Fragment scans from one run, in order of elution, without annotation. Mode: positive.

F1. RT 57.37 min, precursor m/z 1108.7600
206.7949:378 341.1915:495 418.1979:446 500.7798:291 505.3117:466 522.4855:273 533.4995:413 547.3434:360 590.1175:368 644.6505:297 667.9111:413 691.7609:456 772.8265:489 899.9337:999 926.8807:407 956.6392:350 978.8867:323 1034.9655:373 1049.1990:641 1077.1202:465 1091.0895:557 1094.3958:671

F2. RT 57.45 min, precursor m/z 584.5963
422.7048:78 436.7226:94 450.7381:94 452.6811:46 454.6886:72 464.7990:92 466.7438:49 468.6819:244 480.7545:43 482.7078:280 496.7399:301 510.7643:212 522.7883:42 524.7712:113 527.6049:476 528.6021:750 538.8198:49 566.8523:999

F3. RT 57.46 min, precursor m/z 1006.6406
309.2789:999 310.2820:814 311.2852:253

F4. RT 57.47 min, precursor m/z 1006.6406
311.3763:999 312.2250:116 404.4730:80 442.6560:130 549.0258:49 566.9360:73 682.8261:46 989.0004:446 990.1783:90

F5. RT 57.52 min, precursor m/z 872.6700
184.1266:233 246.0894:298 262.1293:59 561.7412:157 590.6874:46 617.7935:124 660.8723:66 686.0182:43 687.8250:999 688.7035:64 773.9148:52 774.8842:50 787.1127:47 787.8077:316 788.7314:55 790.9514:59 813.3118:64 813.9623:121 814.9191:535 854.3407:103 854.9924:653 855.8783:56

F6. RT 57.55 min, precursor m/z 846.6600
184.1148:909 659.8701:126 660.8333:188 661.8411:999 788.9957:71 828.9867:225

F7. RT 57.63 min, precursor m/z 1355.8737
568.8403:95 666.9897:52 718.8458:100 770.9086:72 771.7250:69 786.7692:670 787.8993:999 788.9143:279 829.3121:41 916.1680:54 1065.0774:73 1153.0675:154 1338.1267:78

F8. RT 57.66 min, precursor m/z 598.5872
204.0650:51 230.2676:47 310.2361:49 356.7797:44 386.7216:66 426.6772:165 467.8196:74 514.7911:62 536.8367:51 538.6729:66 540.8753:207 541.7631:144 542.5841:313 543.2278:79 563.1159:40 563.8228:71 564.9849:46 568.7141:41 579.9040:85 580.8178:999 581.8433:141 590.2094:55

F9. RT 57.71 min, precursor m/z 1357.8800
584.9227:66 627.9354:88 720.4012:94 751.8224:68 761.3821:109 763.3443:108 774.8618:999 788.0503:103 789.0038:203 797.9044:58 824.0123:65 892.7872:124 993.1655:161 1067.1697:156 1155.1243:137 1206.6360:63 1238.0825:87 1271.3789:117 1282.3917:106 1313.3929:130 1339.2706:181 1340.5192:108

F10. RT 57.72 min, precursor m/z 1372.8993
314.7757:64 463.2937:73 576.3259:76 696.9378:108 728.6312:56 743.8651:68 786.9235:516 787.9492:999 788.9368:903 789.8904:214 807.9436:82 812.7867:66 1149.2280:70 1170.1418:54 1183.6757:60 1277.4149:79 1313.4941:63 1316.7866:120 1337.5769:63 1355.2881:196 1355.9420:66 1361.8640:62

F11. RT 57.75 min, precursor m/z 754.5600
390.4651:613 391.4501:999 392.4477:511 695.6609:41 736.0248:50 736.8246:365

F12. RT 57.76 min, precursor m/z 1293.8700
274.8081:133 350.0233:154 550.7764:271 558.3812:188 644.3724:172 677.1509:278 706.2128:134 744.9734:392 760.8236:435 765.9750:361 776.0560:186 836.1650:191 898.2917:198 993.8680:282 1088.6561:135 1104.0574:193 1108.3271:245 1134.5044:269 1144.0757:999 1222.4117:191 1276.1987:461 1277.3489:283

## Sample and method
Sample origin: Homo sapiens
MS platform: LTQ Orbitrap Velos
Material: primary human airway epithelial cells
Treatment: icMERS-CoV infection
Time: 48 h
Method: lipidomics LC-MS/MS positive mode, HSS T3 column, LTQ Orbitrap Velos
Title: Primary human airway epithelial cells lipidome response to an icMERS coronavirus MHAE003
